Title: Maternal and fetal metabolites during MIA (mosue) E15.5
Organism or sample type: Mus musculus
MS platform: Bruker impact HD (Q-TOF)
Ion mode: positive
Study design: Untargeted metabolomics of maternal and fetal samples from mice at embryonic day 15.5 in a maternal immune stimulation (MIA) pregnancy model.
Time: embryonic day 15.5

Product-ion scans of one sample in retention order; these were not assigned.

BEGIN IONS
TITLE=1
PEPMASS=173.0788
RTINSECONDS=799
130.051 9
130.061 13
158.090 6
173.077 100
END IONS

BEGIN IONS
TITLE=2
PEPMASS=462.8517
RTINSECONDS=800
90.976 34
96.923 6
140.912 10
141.090 5
158.965 44
167.008 13
177.014 8
184.864 8
190.972 5
194.887 10
200.945 4
226.952 100
232.985 7
233.987 6
244.845 5
252.854 7
257.118 16
260.948 6
267.050 4
267.978 7
268.963 4
276.951 8
277.139 7
293.869 6
326.844 7
329.014 9
344.227 6
393.125 9
394.954 6
396.937 4
418.981 8
460.342 11
END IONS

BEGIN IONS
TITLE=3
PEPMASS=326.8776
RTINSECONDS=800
80.949 10
82.946 7
90.978 76
158.964 100
190.018 12
190.894 15
206.888 10
216.921 10
218.886 8
220.873 18
228.878 12
229.897 11
230.881 12
233.901 25
238.879 12
240.881 9
242.844 10
251.912 7
256.895 6
257.108 8
260.988 9
261.890 36
262.893 6
263.893 19
264.895 14
267.053 6
269.863 8
279.882 8
279.907 9
281.179 8
281.899 20
325.240 8
325.269 8
END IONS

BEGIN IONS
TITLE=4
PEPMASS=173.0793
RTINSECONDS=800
130.055 15
132.081 7
173.080 100
END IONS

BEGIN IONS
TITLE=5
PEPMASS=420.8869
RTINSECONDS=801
80.947 40
82.946 42
90.976 19
92.981 15
98.921 18
104.000 15
120.940 13
123.043 12
133.989 11
148.935 25
158.920 11
158.960 27
159.043 12
163.000 38
168.038 12
184.892 15
190.897 13
198.859 11
216.924 99
218.919 29
226.951 100
227.944 12
231.056 11
252.014 13
278.975 13
280.871 27
284.812 24
284.925 20
294.944 18
302.823 11
317.219 14
352.898 18
355.085 13
384.850 11
418.286 19
419.280 15
END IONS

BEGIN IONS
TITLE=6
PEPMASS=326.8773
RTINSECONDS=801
82.943 6
90.976 100
133.969 5
134.999 5
158.964 58
159.970 4
186.217 5
190.900 6
206.904 7
212.883 6
216.924 8
222.881 4
233.897 11
238.885 8
243.888 9
245.820 4
252.911 6
257.057 6
259.115 6
261.889 15
262.245 6
262.893 7
263.884 14
267.078 6
269.154 5
279.910 6
282.924 4
283.978 4
284.881 7
286.160 5
287.121 7
302.931 6
307.185 6
309.192 6
325.058 8
326.874 4
END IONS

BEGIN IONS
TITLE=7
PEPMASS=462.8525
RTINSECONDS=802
90.977 42
107.970 8
126.027 6
128.953 6
132.097 7
135.003 6
150.933 6
158.905 7
158.962 41
182.898 6
184.889 14
199.112 9
201.085 6
216.924 6
224.197 6
226.954 100
227.251 5
227.956 7
233.027 9
234.993 8
245.115 6
280.860 8
291.948 7
293.854 5
294.912 6
294.947 11
295.276 5
298.860 6
300.957 5
308.841 6
317.197 6
326.990 9
347.827 5
393.092 6
413.048 7
414.798 8
END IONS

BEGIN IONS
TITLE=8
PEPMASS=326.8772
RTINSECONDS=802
90.975 100
104.993 7
117.960 5
132.991 13
135.003 5
140.904 10
148.035 5
158.965 100
159.968 5
184.998 6
188.977 5
190.902 27
190.981 10
191.906 6
198.842 5
208.917 7
216.919 6
218.938 8
231.887 5
235.896 7
243.875 6
251.912 6
258.002 5
258.895 6
258.932 6
261.895 16
262.901 13
263.895 20
264.865 5
267.060 7
270.196 7
279.907 11
281.908 14
284.904 5
286.909 11
325.194 5
END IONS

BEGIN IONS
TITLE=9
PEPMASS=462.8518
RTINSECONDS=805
80.948 7
82.941 6
90.978 42
134.998 7
158.966 16
167.055 10
190.904 9
200.953 7
206.891 11
207.072 10
218.050 16
225.778 10
226.953 100
227.134 7
247.978 9
268.839 7
270.951 12
292.934 12
300.806 12
318.907 6
321.074 5
323.246 6
326.872 20
327.007 6
328.878 8
330.078 9
347.972 5
352.950 8
372.904 6
376.923 6
377.176 6
394.803 7
405.085 5
417.009 7
461.194 5
END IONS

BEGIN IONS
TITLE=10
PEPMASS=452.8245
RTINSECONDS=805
78.931 13
80.946 33
82.947 11
90.975 24
135.001 8
158.965 19
177.015 11
199.131 13
203.021 12
216.922 100
218.909 12
226.947 38
245.034 10
268.067 12
268.839 8
270.970 12
282.819 8
284.812 5
314.764 6
314.914 8
328.997 8
337.850 9
368.839 9
378.158 9
381.988 8
382.862 12
383.285 10
416.267 15
END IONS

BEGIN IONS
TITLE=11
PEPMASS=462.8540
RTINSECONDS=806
80.948 10
82.949 5
90.978 34
92.978 5
135.008 8
158.941 6
158.965 31
165.020 7
178.975 8
190.026 7
215.030 6
216.921 4
226.952 100
230.018 5
234.890 5
253.880 4
256.875 6
282.824 5
293.873 9
295.200 4
298.978 4
321.118 4
322.122 5
324.888 5
326.876 20
328.932 6
332.836 6
348.774 5
349.918 6
388.743 8
398.253 6
422.961 7
440.991 7
460.165 5
461.172 5
END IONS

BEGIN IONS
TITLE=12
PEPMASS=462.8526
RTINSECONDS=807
80.948 17
82.948 12
85.078 10
90.977 39
149.134 8
158.962 42
185.888 11
190.024 9
206.078 9
206.896 11
216.918 20
226.953 100
227.955 15
230.981 14
242.929 9
243.955 14
257.114 16
260.954 12
266.850 7
270.897 20
279.928 11
284.829 11
294.932 11
296.867 16
307.008 8
320.900 9
336.153 7
375.151 11
381.041 7
392.875 8
399.107 11
414.909 11
420.097 13
460.284 10
461.039 16
461.324 11
END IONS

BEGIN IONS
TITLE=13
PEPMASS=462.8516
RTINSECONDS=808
90.977 84
107.974 6
135.006 13
147.015 6
158.923 7
158.967 40
161.006 6
162.995 7
184.895 16
190.905 7
226.952 100
232.960 8
238.952 7
239.893 8
244.844 4
270.936 6
280.260 6
296.992 5
325.019 6
326.795 4
326.876 7
327.000 6
327.036 5
336.926 6
337.023 4
337.046 3
342.907 6
346.009 6
352.809 6
418.128 8
419.082 5
441.315 7
460.249 6
460.929 6
461.319 7
461.343 8
END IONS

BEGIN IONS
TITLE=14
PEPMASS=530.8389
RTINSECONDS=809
80.934 9
90.881 9
90.972 12
107.969 11
118.973 12
133.981 11
158.961 24
158.980 12
161.017 10
162.993 9
170.032 12
184.881 9
190.025 14
206.876 8
215.811 10
226.953 100
238.906 11
243.960 21
261.868 8
262.034 12
288.939 7
293.981 13
296.870 7
302.977 10
315.976 8
325.127 7
328.048 9
335.051 11
339.030 7
349.909 12
364.977 7
387.089 7
420.003 12
424.810 16
486.878 9
503.824 9
END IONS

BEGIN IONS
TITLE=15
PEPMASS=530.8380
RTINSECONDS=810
80.950 12
90.976 17
128.956 6
158.965 18
159.967 7
176.111 6
178.006 8
184.890 6
198.866 8
206.885 4
208.907 15
216.924 10
226.899 7
226.954 100
235.039 7
255.053 4
257.002 6
291.870 9
294.788 6
294.948 5
316.975 5
325.993 7
326.943 6
328.157 9
330.996 5
334.801 5
350.111 7
362.937 5
379.808 12
385.816 5
395.208 9
411.009 7
424.819 11
443.970 7
465.006 5
529.329 5
END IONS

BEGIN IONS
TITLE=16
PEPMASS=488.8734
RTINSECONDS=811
80.947 21
82.947 13
90.980 31
158.966 63
170.027 11
171.028 11
191.896 11
216.921 54
217.102 11
218.921 21
226.951 100
228.952 19
235.114 12
292.933 9
294.933 19
295.073 14
316.852 20
320.874 13
320.964 11
331.990 11
342.935 11
352.808 16
352.905 28
354.909 14
362.883 9
362.909 15
386.824 10
406.136 15
420.890 34
422.884 9
425.059 12
441.320 15
454.803 13
459.057 9
486.337 16
487.323 73
END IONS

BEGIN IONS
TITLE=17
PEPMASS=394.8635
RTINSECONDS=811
80.950 5
87.972 7
90.958 7
90.976 27
115.955 6
151.011 7
158.963 41
168.034 7
168.070 7
190.905 6
198.867 6
208.889 6
224.867 5
226.000 4
226.920 6
226.952 100
227.955 15
239.077 5
242.829 5
250.012 6
258.007 8
266.843 7
267.056 9
287.136 7
350.984 5
374.015 7
393.000 3
393.161 7
393.219 5
393.302 7
END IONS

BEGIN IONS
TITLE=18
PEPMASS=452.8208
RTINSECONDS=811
80.948 66
82.946 13
90.976 12
132.984 4
148.943 9
158.964 21
171.067 10
172.980 6
216.922 100
218.918 18
226.946 21
227.025 6
228.198 9
229.763 11
236.924 5
269.089 10
283.246 15
284.908 18
286.806 12
286.840 6
302.854 8
306.817 5
312.326 8
326.874 10
335.168 7
348.901 8
354.794 6
361.037 6
382.951 7
386.998 7
405.835 9
450.174 8
450.246 6
450.312 7
451.015 13
END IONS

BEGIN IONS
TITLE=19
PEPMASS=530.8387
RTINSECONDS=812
82.946 11
90.976 42
127.077 10
132.986 10
158.965 41
162.993 11
184.887 6
200.946 8
202.993 7
216.921 13
226.950 100
243.938 8
271.903 6
284.816 9
288.793 14
294.935 7
302.189 9
309.122 6
315.961 12
324.815 8
338.832 7
338.961 8
359.828 8
362.804 6
362.926 17
368.881 6
398.152 7
399.235 12
400.835 9
426.794 9
448.929 11
461.993 7
468.298 6
469.807 7
529.296 11
529.326 9
END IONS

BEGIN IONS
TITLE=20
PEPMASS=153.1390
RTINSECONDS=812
95.057 4
112.094 5
153.140 100
END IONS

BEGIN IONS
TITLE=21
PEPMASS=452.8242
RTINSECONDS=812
80.947 51
82.942 12
90.976 50
135.003 7
147.069 13
158.968 35
162.998 9
165.912 8
185.887 8
198.867 11
206.892 9
209.831 12
212.042 8
216.925 100
217.083 7
218.923 22
226.925 8
226.956 14
253.042 9
254.982 8
256.916 8
256.968 10
267.054 11
281.920 9
286.836 5
286.984 8
288.940 7
296.954 7
301.003 6
324.112 7
340.957 9
342.778 7
382.763 7
412.929 10
430.764 9
450.996 7
END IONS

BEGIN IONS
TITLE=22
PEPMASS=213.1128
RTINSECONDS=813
94.065 7
120.063 6
130.088 13
153.102 6
156.061 6
172.083 5
213.114 100
END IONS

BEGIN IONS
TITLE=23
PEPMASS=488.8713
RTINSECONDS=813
80.945 18
82.943 10
90.975 25
148.937 11
158.962 32
184.896 18
185.887 12
189.052 19
216.920 38
226.952 100
235.995 10
260.882 16
267.060 11
270.969 10
284.817 20
284.857 11
286.918 14
288.949 13
294.945 25
295.095 20
302.904 17
318.876 10
320.856 13
352.785 11
352.833 15
352.898 31
372.887 15
374.739 10
400.952 13
407.012 13
419.244 12
420.877 15
437.342 11
444.922 13
487.093 14
487.327 48
END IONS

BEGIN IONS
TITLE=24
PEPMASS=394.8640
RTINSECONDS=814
80.947 9
90.976 44
109.039 9
123.090 8
135.001 8
154.056 8
158.940 17
158.966 61
175.958 7
184.889 9
189.033 8
190.973 5
206.889 17
212.094 6
216.910 7
218.926 9
226.953 100
227.012 7
227.787 4
227.957 6
237.113 9
258.820 6
266.840 7
267.058 7
268.988 4
327.821 5
334.974 5
352.119 8
352.795 9
355.047 5
364.868 7
379.301 7
392.324 12
393.195 5
393.220 14
END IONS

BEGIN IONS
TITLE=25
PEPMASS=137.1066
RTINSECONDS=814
122.082 6
137.107 100
END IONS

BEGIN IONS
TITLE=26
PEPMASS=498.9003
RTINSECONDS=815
90.978 21
101.063 9
107.962 7
138.100 8
158.966 44
175.027 7
182.896 6
184.887 8
192.029 7
206.899 14
208.930 9
216.922 11
226.950 100
227.956 6
231.059 6
232.895 6
250.887 6
252.847 6
252.874 15
256.097 6
296.982 9
298.975 13
327.879 8
350.804 9
358.924 6
361.865 7
362.940 23
366.923 6
410.757 9
428.749 11
433.012 6
441.327 6
448.988 7
455.146 6
463.203 7
497.251 7
END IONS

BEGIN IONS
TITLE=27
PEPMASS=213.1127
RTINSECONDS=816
115.054 10
130.089 7
167.126 9
197.099 9
213.113 100
END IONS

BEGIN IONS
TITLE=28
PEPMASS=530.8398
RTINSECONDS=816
80.948 25
82.945 9
90.976 83
132.982 9
134.974 8
158.964 50
184.892 13
201.877 9
208.893 8
220.890 12
226.070 9
226.804 11
226.952 100
252.876 8
267.060 8
268.977 12
270.981 14
285.809 9
292.928 13
293.833 10
300.895 10
303.948 10
311.027 8
325.897 8
327.011 9
360.874 9
362.923 40
363.252 9
377.208 11
429.109 10
463.795 11
475.127 12
488.407 11
489.797 11
528.351 9
528.812 9
END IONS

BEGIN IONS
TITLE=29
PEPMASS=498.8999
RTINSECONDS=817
80.947 8
81.028 8
90.976 16
107.968 8
115.965 7
126.834 18
133.928 8
158.964 34
159.964 8
184.883 9
216.923 13
226.920 7
226.953 100
227.941 9
270.980 9
273.148 7
284.831 9
291.885 12
302.831 8
319.789 10
330.801 9
361.231 7
362.923 25
363.391 9
365.973 7
374.996 7
414.978 14
428.959 7
429.850 7
430.923 12
495.814 9
496.285 12
496.485 8
496.846 10
497.152 7
497.355 7
END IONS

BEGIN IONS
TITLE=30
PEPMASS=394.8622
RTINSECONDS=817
90.977 38
158.939 5
158.965 32
168.033 11
171.997 6
174.996 7
184.883 5
188.901 4
190.015 6
196.865 13
203.068 5
208.888 3
216.922 5
224.836 3
226.793 3
226.953 100
227.967 9
238.907 6
242.850 9
252.174 8
261.085 6
266.853 4
267.060 5
269.083 3
278.921 4
282.825 5
325.061 7
333.002 6
347.081 6
368.959 6
375.204 4
393.015 8
393.059 5
393.167 9
393.213 11
END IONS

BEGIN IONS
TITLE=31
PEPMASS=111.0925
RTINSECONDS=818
88.002 33
97.009 38
98.009 19
106.015 24
111.093 100
END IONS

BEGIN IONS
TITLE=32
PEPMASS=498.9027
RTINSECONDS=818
80.951 8
90.978 15
112.017 10
117.958 6
147.017 10
158.966 33
162.015 7
190.908 8
216.923 13
223.880 5
226.071 7
226.951 100
238.907 6
294.937 7
298.953 10
299.121 7
300.805 7
302.917 5
316.042 7
328.912 7
332.948 7
342.883 7
362.920 19
363.927 7
365.880 8
383.258 6
429.275 8
431.022 6
436.107 7
438.891 10
440.862 8
454.989 7
457.213 7
475.048 7
495.513 7
497.051 8
END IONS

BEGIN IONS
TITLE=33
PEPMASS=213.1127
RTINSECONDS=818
145.044 4
156.046 5
213.115 100
END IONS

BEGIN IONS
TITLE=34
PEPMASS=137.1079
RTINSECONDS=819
96.068 8
97.073 6
109.069 9
117.957 4
137.107 100
END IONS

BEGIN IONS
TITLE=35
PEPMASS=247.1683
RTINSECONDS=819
80.948 8
124.089 100
163.910 7
180.095 11
194.988 8
200.964 5
204.970 9
205.058 10
206.107 9
207.126 7
218.115 6
230.149 13
END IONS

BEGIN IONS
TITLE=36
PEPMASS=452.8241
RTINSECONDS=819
80.948 70
82.944 10
90.976 58
93.119 16
96.919 11
148.931 11
158.966 38
168.039 8
170.029 15
185.882 10
200.970 15
208.890 15
211.099 10
216.890 13
216.924 100
218.917 12
226.950 44
242.851 9
250.913 8
260.932 10
283.179 10
287.124 12
296.904 10
298.866 8
307.875 14
314.988 10
336.210 11
337.807 13
342.770 8
362.859 10
383.017 9
384.156 12
405.256 15
408.046 10
413.040 11
450.320 12
END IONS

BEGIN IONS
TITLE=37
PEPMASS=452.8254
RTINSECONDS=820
80.949 13
82.946 6
87.973 7
98.918 9
106.953 9
107.969 9
147.037 9
158.964 8
163.001 9
170.962 8
173.080 9
184.890 27
206.895 6
208.919 11
216.923 100
217.926 14
226.955 23
243.936 9
248.017 7
256.818 6
268.922 12
302.822 8
313.861 8
315.001 7
316.842 7
326.872 6
328.006 6
337.171 9
369.004 9
369.959 6
384.173 7
384.909 5
392.886 8
410.977 9
450.205 9
451.296 6
END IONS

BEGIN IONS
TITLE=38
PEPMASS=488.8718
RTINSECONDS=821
80.949 24
82.943 14
90.977 17
96.921 14
120.987 10
158.968 30
161.014 9
162.993 12
184.873 10
196.848 16
206.908 14
215.036 11
216.923 27
218.917 16
226.951 100
227.907 8
236.992 9
257.985 9
294.936 14
296.862 10
302.874 8
303.798 9
318.842 9
336.076 11
352.845 12
352.897 41
354.948 10
359.881 9
362.933 9
420.871 9
420.995 8
425.983 10
445.258 13
451.039 9
487.109 10
487.319 83
END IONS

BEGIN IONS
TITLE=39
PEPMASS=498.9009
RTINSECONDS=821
90.978 10
101.072 7
147.004 7
158.963 39
176.979 5
180.843 6
185.890 6
185.922 6
190.903 15
206.896 12
216.920 16
226.952 100
252.874 7
261.075 6
264.944 5
268.991 6
298.969 6
301.201 6
305.950 5
310.088 6
315.121 6
332.976 6
352.086 7
362.925 27
368.767 6
396.368 8
412.717 9
422.655 9
428.913 5
430.901 7
431.904 5
432.841 9
454.943 10
455.332 6
458.990 5
496.809 8
END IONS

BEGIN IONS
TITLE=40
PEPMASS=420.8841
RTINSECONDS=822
80.945 6
82.945 29
90.978 16
138.101 7
138.907 6
148.935 10
158.979 9
159.965 6
162.997 8
184.888 22
206.891 11
210.021 8
216.924 81
217.924 12
218.922 32
226.954 100
227.953 6
250.862 6
254.820 5
258.890 8
282.127 7
282.815 7
295.090 7
296.861 8
305.990 7
308.979 10
325.974 5
338.317 7
340.898 8
352.794 6
353.889 6
404.979 7
410.279 5
419.035 8
419.157 7
419.277 11
END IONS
